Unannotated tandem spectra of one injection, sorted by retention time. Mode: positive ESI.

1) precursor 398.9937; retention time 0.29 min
       m/z  Intensity
   162.961         84
   180.974        479
   181.975         97
   182.989         64
   198.985        999
   199.986        196
   200.985         75
   201.001        113
   216.994        423
   217.997         56
   218.994        135
   230.937         56
   240.995        221
   358.882         67

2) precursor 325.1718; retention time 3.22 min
       m/z  Intensity
    96.081         49
   122.060         85
   124.075        118
   126.089         74
   136.076        536
   137.080         92
   164.071        999
   165.074         92
   182.081        164
   205.143         62
   220.095         41
   323.143         47
   323.200         63
   325.174         55

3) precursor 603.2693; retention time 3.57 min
       m/z  Intensity
   227.060        201
   228.063         25
   245.070        397
   246.074         40
   263.080        647
   264.084         65
   281.091         45
   413.118         21
   415.164        999
   416.169        212
   417.169         39
   433.175         69

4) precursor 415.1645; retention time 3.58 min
       m/z  Intensity
   171.035         44
   209.049        203
   210.049         25
   225.106         25
   227.060        560
   228.064         78
   245.070        999
   246.075         99
   263.080        738
   264.084        112
   265.086         36
   281.090         69
   413.254         23
   415.169         28

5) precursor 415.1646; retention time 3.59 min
       m/z  Intensity
   123.041         74
   171.033         57
   189.043        102
   209.047         92
   209.078        119
   225.104         61
   227.059        635
   245.070        999
   246.069         75
   263.079        827
   264.087         87
   325.074         54
   387.076         56
   415.165         94

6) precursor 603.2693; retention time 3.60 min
       m/z  Intensity
   124.075        148
   225.083         58
   227.060        194
   245.070        483
   246.073         56
   249.094        111
   263.079        437
   267.096         55
   283.117         75
   329.158        102
   353.097         65
   387.076        105
   415.165        999
   416.169        178

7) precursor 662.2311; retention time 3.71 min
       m/z  Intensity
   249.091         37
   253.086         24
   267.102        226
   268.106         42
   285.112         25
   295.097        999
   296.100        191
   297.103         32
   313.107        104
   314.111         21

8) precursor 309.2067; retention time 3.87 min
       m/z  Intensity
    92.049        122
   108.044        352
   127.050         34
   141.053         47
   154.061        104
   155.069         56
   156.011        361
   156.077        999
   157.049         24
   157.080         44
   173.059         88
   218.023         92
   230.080         46
   245.103        101

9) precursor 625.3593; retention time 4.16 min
       m/z  Intensity
   343.164         34
   344.173         88
   393.972         29
   455.989         34
   468.250        194
   469.251         74
   475.995         32
   477.989         47
   540.004        147
   558.016         52
   593.336        129
   594.339         58
   622.029        999
   623.031        193

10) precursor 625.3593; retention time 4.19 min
       m/z  Intensity
   344.174         58
   393.969         34
   455.989         34
   468.250        139
   469.254         45
   475.993         36
   477.989         45
   540.004        141
   541.008         32
   558.018         43
   593.334         96
   594.339         32
   622.027        999
   623.031        226

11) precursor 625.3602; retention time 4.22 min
       m/z  Intensity
   331.953         24
   393.969         24
   415.974         21
   455.988         29
   468.249         40
   475.992         38
   477.987         46
   540.006        142
   558.017         51
   593.331         31
   622.028        999
   623.030        217

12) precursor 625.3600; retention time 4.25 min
       m/z  Intensity
   344.172         47
   393.972         27
   455.987         45
   468.249        134
   469.253         38
   475.995         40
   477.989         61
   540.006        115
   541.007         25
   558.019         44
   593.334        100
   594.339         41
   622.028        999
   623.032        225

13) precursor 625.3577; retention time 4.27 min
       m/z  Intensity
   344.174         75
   393.972         37
   415.975         29
   455.987         37
   468.249        223
   469.255         70
   475.995         40
   477.993         42
   540.008        131
   558.017         42
   593.335        146
   594.338         57
   622.028        999
   623.031        225

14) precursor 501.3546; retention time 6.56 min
       m/z  Intensity
   107.084         61
   123.042         46
   123.080         53
   181.083        107
   193.081         46
   223.092         59
   235.132         49
   237.109         62
   239.127         46
   251.122         50
   441.334        140
   442.335         92
   499.377         96
   501.356        999

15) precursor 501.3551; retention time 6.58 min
       m/z  Intensity
    93.073         61
   121.065         79
   123.042         99
   123.081        114
   137.058         53
   139.004         51
   181.085         88
   195.098         87
   209.078         89
   223.095         64
   237.106         57
   255.215         60
   441.332        121
   501.354        999

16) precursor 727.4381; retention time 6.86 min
       m/z  Intensity
    89.059         47
   121.063         44
   123.040         50
   133.086         49
   181.083         45
   193.084         27
   197.082         25
   237.111         35
   247.206         40
   253.104         27
   255.119         27
   323.148         26
   383.168         27
   727.434        999

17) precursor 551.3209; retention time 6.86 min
       m/z  Intensity
    89.059        243
   121.063        185
   123.040        326
   163.112        175
   181.083        296
   211.098        157
   251.123        160
   522.232        187
   523.271        713
   524.278        164
   525.279        214
   526.296        168
   549.321        384
   551.321        999

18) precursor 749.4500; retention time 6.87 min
       m/z  Intensity
    89.061         23
   113.060         23
   121.064         33
   123.041         43
   133.086         68
   137.059         22
   197.079         29
   209.071         21
   211.096         21
   251.125         19
   271.110         26
   291.234         21
   747.389         24
   749.445        999

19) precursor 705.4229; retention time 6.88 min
       m/z  Intensity
    89.059         42
   123.040         68
   133.085         39
   137.057         46
   181.083         43
   193.082         29
   195.097         33
   197.080         25
   211.091         39
   255.122         35
   329.157         27
   341.162         34
   407.207         23
   705.421        999

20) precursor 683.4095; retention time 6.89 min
       m/z  Intensity
   121.065         37
   123.041         66
   133.087         43
   137.057         27
   153.093         24
   177.113         32
   181.083         29
   197.077         45
   237.111         30
   247.205         34
   255.124         26
   319.223         23
   381.188         26
   683.410        999

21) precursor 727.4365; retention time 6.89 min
       m/z  Intensity
   123.041         29
   133.086         42
   137.057         35
   179.107         26
   181.083         24
   195.098         34
   211.093         26
   237.111         25
   255.121         30
   271.115         30
   279.125         24
   369.190         22
   725.400         24
   727.434        999

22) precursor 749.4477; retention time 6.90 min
       m/z  Intensity
    89.060         34
   121.065         40
   123.040         60
   133.089         34
   179.106         53
   209.080         39
   237.113         52
   269.134         35
   291.223         34
   295.154         40
   329.169         33
   471.231         35
   683.414         43
   749.446        999

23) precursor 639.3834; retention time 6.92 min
       m/z  Intensity
   123.043         54
   137.052         40
   177.123         32
   195.098         40
   209.076         49
   223.094         34
   235.130         35
   239.089         42
   267.124         42
   349.163         34
   636.372         39
   636.446         33
   637.442         37
   639.381        999

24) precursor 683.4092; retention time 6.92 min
       m/z  Intensity
    89.060         41
   123.042         81
   137.057         43
   153.091         51
   177.095         40
   181.085         46
   209.076         44
   211.097         43
   237.120         40
   255.117         71
   369.188         61
   681.335         43
   681.393         51
   683.408        999

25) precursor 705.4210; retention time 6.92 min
       m/z  Intensity
   123.041        164
   123.080         57
   133.086         47
   137.058        163
   181.087         52
   211.096         67
   255.117         67
   307.145         54
   311.140         67
   313.165         47
   329.170         52
   385.182         49
   661.899         47
   705.422        999

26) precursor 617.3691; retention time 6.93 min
       m/z  Intensity
   123.043        119
   147.078         81
   195.101         65
   197.080         86
   209.078         67
   237.107         69
   393.966         86
   413.978        102
   455.983        100
   475.995        103
   477.987        177
   540.006        391
   558.019        181
   617.369        999

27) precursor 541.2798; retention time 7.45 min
       m/z  Intensity
   123.042        157
   179.067        122
   181.081        166
   193.085        112
   195.098        133
   197.081        122
   209.078        230
   223.096        149
   283.114        109
   295.151        191
   340.321        115
   538.257        195
   539.252        133
   541.280        999

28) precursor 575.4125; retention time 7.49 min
       m/z  Intensity
    97.063         35
   123.042         84
   137.054         37
   181.084         55
   237.107         26
   251.126         37
   255.119         85
   271.117         27
   295.150         30
   295.185         26
   313.159         36
   329.156         41
   573.405         28
   575.411        999

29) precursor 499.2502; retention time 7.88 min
       m/z  Intensity
   123.042        911
   123.078        332
   137.056        592
   179.068        309
   181.083        999
   193.085        439
   197.077        361
   237.109        451
   239.089        313
   255.121        342
   277.141        302
   497.286        285
   497.363        426
   499.251        350

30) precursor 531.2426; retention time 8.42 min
       m/z  Intensity
   123.043        999
   123.080        417
   137.061        756
   181.080        336
   197.078        848
   209.080        613
   211.091        400
   251.124        361
   253.101        464
   255.120        535
   269.138        328
   329.159        423
   473.397        357
   507.274        848

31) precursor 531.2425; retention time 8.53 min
       m/z  Intensity
   123.042        999
   137.056        531
   155.067        308
   179.067        410
   179.105        369
   181.086        317
   193.083        256
   197.077        618
   211.095        291
   237.113        284
   253.140        279
   255.122        468
   271.119        420
   339.174        326

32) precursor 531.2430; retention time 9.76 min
       m/z  Intensity
   121.062        264
   123.041        999
   137.058        579
   138.064        200
   181.085        341
   193.083        253
   195.099        447
   197.078        593
   209.078        267
   255.119        356
   267.119        239
   329.160        246
   529.257        203
   529.451        341

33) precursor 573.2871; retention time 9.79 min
       m/z  Intensity
   123.041        999
   137.058        359
   181.083        600
   183.060        309
   195.099        543
   197.079        558
   209.077        337
   223.095        350
   235.129        321
   237.112        388
   255.121        434
   295.150        318
   329.156        499
   571.468        283

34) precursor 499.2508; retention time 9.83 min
       m/z  Intensity
   123.041        999
   137.057        468
   179.068        333
   179.106        290
   181.083        940
   183.064        308
   195.100        404
   197.078        437
   209.078        338
   223.094        299
   237.110        507
   251.125        301
   255.120        290
   295.150        360

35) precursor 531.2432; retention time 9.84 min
       m/z  Intensity
   123.042        543
   137.057        367
   139.074        141
   179.068        222
   181.084        213
   193.084        145
   195.098        141
   197.079        187
   209.079        239
   255.121        255
   267.122        191
   339.179        139
   529.262        166
   529.457        999

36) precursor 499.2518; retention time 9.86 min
       m/z  Intensity
   123.042        999
   137.056        429
   179.066        255
   179.104        238
   181.083        557
   193.085        278
   195.099        391
   197.079        314
   223.093        272
   235.130        233
   237.110        352
   253.105        225
   255.123        336
   295.150        290

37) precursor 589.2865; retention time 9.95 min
       m/z  Intensity
   123.043        999
   137.057        579
   181.084        535
   183.062        273
   195.098        390
   197.077        611
   209.078        347
   211.092        369
   237.110        424
   255.121        492
   269.131        268
   329.157        754
   587.500        798
   587.548        705

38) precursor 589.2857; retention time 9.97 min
       m/z  Intensity
   123.041        999
   137.057        504
   181.083        397
   195.099        498
   197.079        550
   209.078        280
   211.095        294
   237.108        317
   255.120        490
   271.117        256
   329.154        347
   587.302        254
   587.500        736
   587.541        495

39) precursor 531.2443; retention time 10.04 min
       m/z  Intensity
   123.042        999
   137.058        520
   181.084        350
   193.080        360
   197.078        735
   209.077        387
   211.095        391
   223.095        319
   237.110        309
   255.119        358
   267.120        403
   271.116        253
   529.409        323
   529.459        487

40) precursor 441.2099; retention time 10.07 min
       m/z  Intensity
   123.042        999
   137.058        501
   179.066        455
   181.083        567
   193.084        457
   195.099        436
   197.079        357
   209.078        494
   237.108        620
   237.147        318
   253.103        367
   255.120        433
   295.151        374
   441.212        334

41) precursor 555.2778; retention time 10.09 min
       m/z  Intensity
   123.042        999
   137.057        530
   181.083        810
   193.084        378
   195.100        414
   197.077        352
   209.079        455
   223.093        368
   235.129        302
   237.111        437
   251.123        388
   255.120        315
   311.149        366
   555.284        406

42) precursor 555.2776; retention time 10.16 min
       m/z  Intensity
   123.041        999
   137.057        480
   177.088        295
   181.082        654
   193.082        330
   195.099        395
   197.080        343
   223.094        398
   235.130        301
   237.110        754
   251.126        356
   255.120        412
   295.152        314
   311.145        355

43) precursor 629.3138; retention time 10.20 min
       m/z  Intensity
   123.041        999
   137.058        409
   181.084        552
   195.100        314
   197.078        529
   209.079        518
   237.111        522
   255.120        604
   311.146        491
   313.163        336
   323.149        387
   329.157        638
   341.158        385
   627.528        440

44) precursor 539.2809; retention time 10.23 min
       m/z  Intensity
   123.041        999
   181.083        629
   193.084        443
   195.098        370
   209.078        467
   221.115        270
   223.093        350
   237.109        444
   277.143        402
   295.149        360
   335.185        281
   351.179        262
   537.270        557
   539.275        320

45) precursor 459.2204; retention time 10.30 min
       m/z  Intensity
   123.042        999
   137.057        675
   177.089        197
   179.067        380
   181.084        564
   183.063        622
   195.100        286
   197.079        519
   211.094        209
   223.092        244
   237.108        260
   255.121        716
   269.134        346
   329.159        249

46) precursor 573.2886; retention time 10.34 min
       m/z  Intensity
   123.042        940
   137.057        467
   179.105        295
   181.084        803
   195.100        560
   197.078        319
   209.078        293
   223.095        360
   237.111        482
   255.118        500
   295.152        314
   329.159        519
   571.505        999
   573.293        402

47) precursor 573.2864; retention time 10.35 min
       m/z  Intensity
   123.042        999
   137.057        483
   181.083        657
   195.099        450
   197.079        321
   209.080        383
   237.109        416
   255.120        651
   267.118        277
   295.152        321
   311.147        328
   313.163        249
   329.157        288
   571.507        982

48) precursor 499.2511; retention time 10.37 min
       m/z  Intensity
   123.042        999
   137.057        314
   179.067        352
   179.104        315
   181.084        846
   195.100        286
   197.079        407
   209.078        280
   223.094        355
   235.128        279
   237.110        646
   251.126        321
   255.118        369
   295.153        249

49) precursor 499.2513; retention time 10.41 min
       m/z  Intensity
   123.042        929
   137.058        498
   177.087        339
   179.069        417
   181.084        999
   195.099        585
   197.079        409
   209.077        401
   223.095        347
   235.132        360
   237.108        731
   255.122        655
   295.154        380
   497.273        339

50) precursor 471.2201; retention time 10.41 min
       m/z  Intensity
   123.041        999
   137.057        346
   181.084        261
   183.063        178
   193.084        280
   197.078        272
   207.098        222
   209.078        620
   223.094        319
   237.111        243
   255.122        347
   267.118        300
   281.133        333
   341.156        191

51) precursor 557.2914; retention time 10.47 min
       m/z  Intensity
   123.041        999
   137.057        471
   181.085        740
   183.063        237
   195.099        580
   197.079        459
   209.077        394
   237.110        584
   251.125        281
   255.121        461
   267.120        379
   295.152        345
   311.144        244
   557.295        323

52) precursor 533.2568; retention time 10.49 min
       m/z  Intensity
   123.041        999
   137.057        677
   179.069        415
   181.083        542
   193.084        486
   195.099        332
   197.078        528
   209.080        274
   211.095        344
   255.121        790
   271.115        295
   531.272        265
   531.359        370
   531.486        696

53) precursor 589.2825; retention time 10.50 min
       m/z  Intensity
   123.042        999
   137.057        464
   179.068        223
   181.082        437
   193.084        220
   195.100        355
   197.080        589
   209.078        256
   211.094        203
   237.109        283
   251.124        242
   255.120        580
   329.158        413
   587.296        209

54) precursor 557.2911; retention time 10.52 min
       m/z  Intensity
   123.041        999
   137.057        306
   179.069        312
   181.085        722
   193.084        265
   195.101        299
   197.080        386
   209.078        386
   237.110        373
   251.125        236
   255.121        266
   295.150        321
   311.143        294
   555.303        253

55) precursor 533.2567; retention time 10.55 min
       m/z  Intensity
   123.041        999
   137.058        349
   181.083        410
   193.086        177
   195.100        241
   197.078        404
   237.108        232
   251.125        184
   255.121        409
   329.161        180
   531.277        191
   531.380        236
   531.432        212
   531.482        192

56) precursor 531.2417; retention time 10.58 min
       m/z  Intensity
   123.042        999
   137.057        701
   179.068        403
   181.085        474
   195.098        315
   197.079        753
   209.078        316
   211.094        556
   237.111        317
   255.120        719
   267.120        337
   269.135        263
   329.160        278
   529.416        294

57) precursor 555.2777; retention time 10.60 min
       m/z  Intensity
   123.042        999
   137.055        324
   179.068        376
   181.083        738
   193.083        315
   195.099        592
   197.078        489
   209.078        422
   237.109        681
   251.125        451
   255.118        442
   267.120        358
   295.150        370
   555.275        350

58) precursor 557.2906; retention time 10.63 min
       m/z  Intensity
   123.041        999
   137.057        486
   181.083        515
   195.098        506
   197.077        322
   209.078        468
   211.093        295
   223.095        332
   235.130        302
   237.109        464
   255.121        320
   283.116        289
   295.153        465
   555.300        283

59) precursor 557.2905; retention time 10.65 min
       m/z  Intensity
   121.061        264
   123.042        999
   137.058        348
   181.083        668
   193.083        333
   195.098        590
   197.077        545
   209.080        328
   223.094        306
   237.111        480
   255.119        370
   295.151        511
   311.145        335
   557.292        287

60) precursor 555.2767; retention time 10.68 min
       m/z  Intensity
   123.042        999
   137.055        485
   181.083        797
   193.083        560
   195.099        733
   197.077        671
   209.078        510
   223.093        522
   237.109        865
   251.125        632
   255.120        398
   295.154        491
   311.144        381
   553.279        368

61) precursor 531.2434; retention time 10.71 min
       m/z  Intensity
   123.041        999
   137.057        577
   179.067        329
   181.083        436
   195.099        359
   197.079        560
   209.078        539
   211.093        312
   223.096        275
   237.112        271
   255.120        788
   267.122        344
   271.113        263
   529.453        251

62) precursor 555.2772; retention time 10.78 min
       m/z  Intensity
   123.041        999
   137.057        387
   181.083        863
   193.084        302
   195.098        396
   197.080        500
   209.080        462
   223.091        296
   235.132        336
   237.109        701
   251.124        377
   295.151        494
   311.146        360
   553.288        390

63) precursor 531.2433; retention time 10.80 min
       m/z  Intensity
   123.041        999
   137.058        453
   139.073        262
   179.069        275
   181.084        680
   195.100        313
   197.078        618
   209.080        432
   223.094        271
   237.110        381
   255.121        720
   267.122        363
   269.137        273
   529.419        304

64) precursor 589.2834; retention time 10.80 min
       m/z  Intensity
   123.042        999
   137.056        249
   181.083        324
   195.098        343
   197.079        368
   209.081        200
   211.095        263
   223.095        203
   237.108        353
   251.124        226
   253.106        182
   255.122        364
   311.148        185
   329.158        438

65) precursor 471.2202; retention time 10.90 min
       m/z  Intensity
   121.062        263
   123.041        999
   137.058        381
   163.073        203
   181.084        638
   193.081        238
   195.099        225
   197.077        279
   207.098        319
   209.080        645
   211.092        283
   223.093        279
   237.111        365
   255.120        313

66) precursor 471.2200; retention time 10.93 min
       m/z  Intensity
   123.041        999
   137.058        400
   181.084        726
   193.084        332
   195.100        316
   197.079        371
   207.097        336
   209.079        839
   223.094        323
   237.109        338
   255.121        309
   267.120        374
   283.113        306
   469.237        320

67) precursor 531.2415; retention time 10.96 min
       m/z  Intensity
   123.041        999
   137.057        411
   179.067        259
   181.084        563
   193.085        305
   197.078        494
   209.078        270
   211.094        352
   237.108        249
   253.107        246
   255.120        566
   267.120        318
   529.265        303
   529.416        343

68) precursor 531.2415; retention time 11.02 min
       m/z  Intensity
   123.042        999
   137.057        524
   179.068        441
   181.085        473
   193.084        273
   195.099        326
   197.079        509
   209.079        389
   211.095        330
   237.109        279
   251.126        232
   255.121        759
   267.120        377
   329.161        240

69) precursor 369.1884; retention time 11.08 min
       m/z  Intensity
   121.062        422
   123.042        755
   137.057        266
   179.067        313
   179.106        310
   181.082        405
   183.063        438
   197.077        357
   209.078        399
   223.094        265
   237.110        999
   255.118        269
   367.173        289
   369.188        268

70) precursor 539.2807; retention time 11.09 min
       m/z  Intensity
   123.042        999
   179.068        327
   181.083        849
   193.083        417
   195.098        528
   209.078        412
   221.113        389
   223.094        335
   237.110        792
   251.124        327
   293.137        351
   293.175        358
   295.151        550
   537.298        376

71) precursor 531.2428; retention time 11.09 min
       m/z  Intensity
   123.040        999
   137.057        335
   181.083        298
   183.064        213
   193.084        241
   195.098        282
   197.079        424
   209.080        185
   211.093        265
   223.094        205
   237.111        217
   255.120        617
   295.153        182
   529.261        182

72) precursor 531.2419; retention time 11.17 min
       m/z  Intensity
   123.042        999
   137.058        477
   181.084        584
   193.082        332
   195.098        354
   197.080        698
   209.081        343
   211.094        404
   223.095        275
   237.110        356
   255.121        969
   267.120        341
   269.137        277
   529.422        287

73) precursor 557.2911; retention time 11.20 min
       m/z  Intensity
   123.042        999
   137.057        374
   181.083        665
   195.099        445
   197.077        388
   209.078        382
   223.094        291
   237.110        469
   253.141        242
   255.121        338
   295.153        420
   311.147        330
   555.279        293
   557.296        328

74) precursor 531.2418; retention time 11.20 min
       m/z  Intensity
   123.041        999
   137.056        628
   181.083        572
   193.085        347
   195.099        338
   197.078        692
   209.078        379
   211.095        325
   237.109        296
   239.124        208
   255.121        650
   267.122        296
   529.264        281
   529.454        235

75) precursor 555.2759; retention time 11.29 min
       m/z  Intensity
   123.042        999
   137.057        358
   179.068        372
   181.083        775
   193.084        352
   195.099        478
   197.078        319
   209.081        350
   223.096        316
   237.111        607
   251.124        325
   255.122        474
   295.153        437
   553.297        349

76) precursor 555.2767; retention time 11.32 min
       m/z  Intensity
   121.062        292
   123.041        999
   137.057        556
   181.084        796
   193.083        391
   195.098        450
   197.078        484
   209.080        491
   235.129        305
   237.108        658
   251.124        428
   255.119        420
   295.150        564
   553.292        377

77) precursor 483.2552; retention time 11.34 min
       m/z  Intensity
   123.042        934
   137.058        620
   177.088        462
   179.068        540
   181.082        820
   193.085        501
   195.098        429
   209.080        483
   223.094        679
   237.110        999
   293.171        433
   295.150        762
   481.273        445
   483.255        605

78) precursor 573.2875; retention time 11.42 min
       m/z  Intensity
   123.041        999
   137.057        481
   181.085        629
   195.099        324
   197.077        420
   209.078        350
   223.094        269
   237.109        509
   239.090        283
   255.121        675
   295.152        484
   311.148        252
   325.162        240
   329.162        254

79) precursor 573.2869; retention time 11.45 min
       m/z  Intensity
   123.041        999
   137.057        447
   181.083        958
   183.061        334
   195.099        478
   197.078        655
   209.079        333
   211.095        297
   223.094        322
   237.110        659
   255.120        561
   311.148        278
   329.155        345
   573.286        322

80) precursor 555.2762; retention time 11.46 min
       m/z  Intensity
   123.042        999
   137.057        540
   177.088        296
   181.083        788
   193.083        347
   195.099        380
   197.078        554
   209.077        371
   223.092        423
   235.131        304
   237.110        682
   255.121        340
   295.151        416
   311.147        369

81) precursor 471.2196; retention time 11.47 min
       m/z  Intensity
   123.042        999
   137.057        273
   165.051        212
   179.068        328
   181.083        530
   193.085        305
   197.078        417
   209.078        609
   221.115        224
   223.093        560
   237.109        356
   255.120        356
   267.120        254
   281.134        220

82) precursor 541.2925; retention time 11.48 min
       m/z  Intensity
   123.041        999
   181.083        724
   193.083        427
   195.099        527
   197.077        481
   209.077        376
   223.094        376
   235.129        356
   237.109        670
   251.125        420
   255.119        371
   293.135        315
   295.151        621
   539.281        569

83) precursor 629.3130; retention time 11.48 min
       m/z  Intensity
   123.041        999
   137.057        524
   181.083        619
   195.098        487
   197.079        563
   209.077        565
   223.095        426
   237.110        522
   255.121        726
   295.150        558
   311.147        429
   313.161        445
   323.147        449
   329.154        924

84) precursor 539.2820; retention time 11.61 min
       m/z  Intensity
   123.042        999
   137.057        357
   163.073        361
   177.087        333
   179.070        336
   181.083        713
   195.099        350
   197.078        404
   223.093        573
   235.132        401
   237.110        508
   251.128        366
   282.279        480
   295.150        533

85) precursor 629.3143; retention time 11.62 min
       m/z  Intensity
   123.042        999
   137.057        694
   181.083        807
   195.099        492
   197.077        456
   209.080        658
   237.109        671
   253.102        428
   255.120        640
   267.119        350
   311.147        400
   313.165        419
   323.148        352
   329.157        843

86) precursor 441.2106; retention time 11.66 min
       m/z  Intensity
   121.062        226
   123.042        999
   137.057        276
   179.067        224
   181.083        474
   183.063        291
   193.083        227
   197.078        322
   209.079        265
   223.093        234
   237.111        475
   251.125        272
   255.118        240
   439.232        264

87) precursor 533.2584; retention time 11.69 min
       m/z  Intensity
   123.042        999
   137.058        450
   179.070        150
   181.085        422
   183.064        191
   193.083        224
   195.099        288
   197.078        409
   209.078        220
   211.095        328
   237.110        264
   255.121        418
   531.372        334
   533.264        179

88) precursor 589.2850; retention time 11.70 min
       m/z  Intensity
   123.042        999
   137.057        696
   179.067        327
   181.083        680
   195.100        528
   197.079        691
   209.078        453
   211.094        381
   223.099        296
   239.124        298
   251.127        337
   255.122        656
   311.149        340
   329.156        509

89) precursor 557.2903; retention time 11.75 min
       m/z  Intensity
   123.041        999
   137.057        429
   179.069        402
   181.084        497
   193.085        371
   195.099        587
   197.078        457
   209.078        283
   211.093        349
   237.111        758
   251.125        327
   255.120        469
   295.151        387
   557.297        327

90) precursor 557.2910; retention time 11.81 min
       m/z  Intensity
   123.041        999
   137.057        422
   179.070        251
   181.084        549
   193.083        254
   195.100        353
   197.079        421
   211.096        225
   221.115        223
   237.110        580
   255.121        447
   295.151        363
   311.144        297
   557.290        323

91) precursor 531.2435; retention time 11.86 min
       m/z  Intensity
   123.042        999
   137.057        653
   181.083        624
   193.084        276
   195.100        294
   197.079        437
   209.078        279
   211.094        371
   253.107        240
   255.121        743
   267.122        264
   269.133        248
   529.263        244
   529.413        285

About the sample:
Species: Ceratotherium simum simum
Mass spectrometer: maXis
Preparation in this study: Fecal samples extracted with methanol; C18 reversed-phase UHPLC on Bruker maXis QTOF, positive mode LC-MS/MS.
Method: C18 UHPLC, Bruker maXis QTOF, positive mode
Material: feces
Extract: methanol
Study: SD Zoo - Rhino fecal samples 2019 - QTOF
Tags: rhino, transition, fecal metabolome
